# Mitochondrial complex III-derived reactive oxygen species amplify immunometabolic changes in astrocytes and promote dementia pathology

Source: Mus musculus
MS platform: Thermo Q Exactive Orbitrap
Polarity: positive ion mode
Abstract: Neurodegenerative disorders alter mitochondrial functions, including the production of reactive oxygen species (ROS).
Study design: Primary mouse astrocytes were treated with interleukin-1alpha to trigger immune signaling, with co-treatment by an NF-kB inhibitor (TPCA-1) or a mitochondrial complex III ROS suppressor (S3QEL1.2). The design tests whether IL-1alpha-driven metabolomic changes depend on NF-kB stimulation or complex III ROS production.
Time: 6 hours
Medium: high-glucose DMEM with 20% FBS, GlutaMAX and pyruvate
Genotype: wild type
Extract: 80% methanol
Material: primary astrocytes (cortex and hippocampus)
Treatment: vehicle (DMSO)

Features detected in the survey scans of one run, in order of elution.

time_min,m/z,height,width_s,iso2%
14.48,137.983,1.1e5,13,-
14.48,133.028,8.9e4,11,-
14.48,262.887,8.7e4,17,-
14.48,724.875,8.5e4,20,31
14.48,431.890,7.9e4,15,-
14.48,181.014,7.8e4,28,-
14.48,436.845,7.1e4,13,-
14.48,252.976,4.6e4,11,-
14.51,142.938,2.3e5,19,-
14.51,183.965,1.5e5,19,-
14.51,338.030,3.8e4,15,-
14.51,448.908,3.7e4,10,-
14.53,379.896,6.1e4,14,-
14.53,278.909,5.6e4,23,-
14.53,257.932,5.3e4,14,-
14.53,569.953,4.0e4,19,-
14.53,246.021,3.7e4,15,-
14.55,606.083,5.6e4,14,-
14.57,241.154,5.2e4,220,-
14.57,356.075,4.1e4,14,-
14.61,141.066,5.2e4,356,-
14.61,155.079,4.3e4,22,-
14.65,625.919,4.7e4,17,-
14.68,546.986,2.2e5,15,-
14.68,507.960,6.8e4,18,-
14.68,723.892,4.0e4,15,-
14.70,603.937,1.8e5,15,13
14.70,522.987,1.5e5,15,-
14.70,470.270,1.0e5,20,-
14.70,701.913,7.6e4,14,-
14.70,248.096,7.5e4,128,-
14.70,527.941,5.8e4,14,-
14.72,505.959,4.7e5,17,-
14.72,234.133,4.8e4,23,-
14.74,115.086,3.1e5,28,-
14.76,233.149,8.6e4,22,-
14.76,264.053,5.3e4,17,-
14.78,189.134,7.5e4,22,-
14.78,334.961,3.8e4,26,-
14.80,297.056,5.1e5,19,15
14.80,275.024,2.6e5,19,14
14.80,354.006,2.6e5,19,15
14.80,341.003,2.3e5,28,-
14.80,410.957,1.4e5,19,-
14.80,256.030,1.3e5,19,-
14.80,432.939,9.2e4,22,-
14.80,375.988,7.3e4,19,-
14.82,460.948,5.4e4,27,-
14.82,508.934,4.3e4,18,-
14.84,322.992,2.0e5,27,-
14.84,236.998,1.1e5,24,-
14.84,362.984,1.0e5,29,-
14.84,297.006,1.0e5,20,-
14.84,274.040,5.9e4,19,-
14.84,558.925,5.4e4,27,-
14.87,384.966,7.8e4,31,-
14.87,580.907,3.9e4,26,-
14.91,207.081,7.2e4,21,-
14.93,357.933,1.8e5,55,-
14.93,118.083,5.4e4,93,-
14.93,161.121,4.3e4,12,-
14.95,414.884,1.1e5,51,-
14.99,181.028,7.3e4,46,-
14.99,163.107,4.2e4,21,-
15.04,72.081,6.6e4,32,-
15.06,183.110,2.1e5,19,-
15.08,306.075,7.6e4,24,-
15.08,281.938,3.9e4,46,-
15.10,379.915,1.2e5,49,-
15.10,322.965,8.0e4,51,-
15.10,458.848,4.8e4,39,-
15.10,281.074,4.8e4,19,-
15.10,172.116,4.6e4,300,-
15.12,243.983,1.5e5,51,-
15.12,162.125,6.8e4,23,-
15.12,779.610,4.4e4,14,-
15.14,183.974,9.9e4,53,-
15.17,262.906,8.7e4,45,-
15.17,436.866,6.9e4,45,-
15.17,412.894,4.5e4,43,-
15.17,714.642,4.3e4,21,-
15.17,446.083,3.8e4,14,-
15.19,154.044,3.3e5,417,-
15.19,424.101,2.3e5,14,-
15.19,300.983,2.3e5,59,-
15.19,434.984,9.0e4,15,-
15.19,118.082,6.9e4,49,-
15.19,118.082,6.0e4,139,-
15.19,714.725,3.9e4,32,-
15.19,158.922,3.7e4,45,-
15.21,103.086,3.8e5,292,-
15.23,300.891,4.9e4,44,-
15.23,380.857,4.4e4,44,-
15.27,372.034,1.6e5,17,16
15.27,240.924,6.9e4,48,-
15.34,488.094,3.0e5,14,-
15.34,284.959,4.9e4,43,-
15.36,487.212,4.1e4,32,-
15.38,586.058,5.2e4,15,-
15.38,247.003,4.8e4,50,-
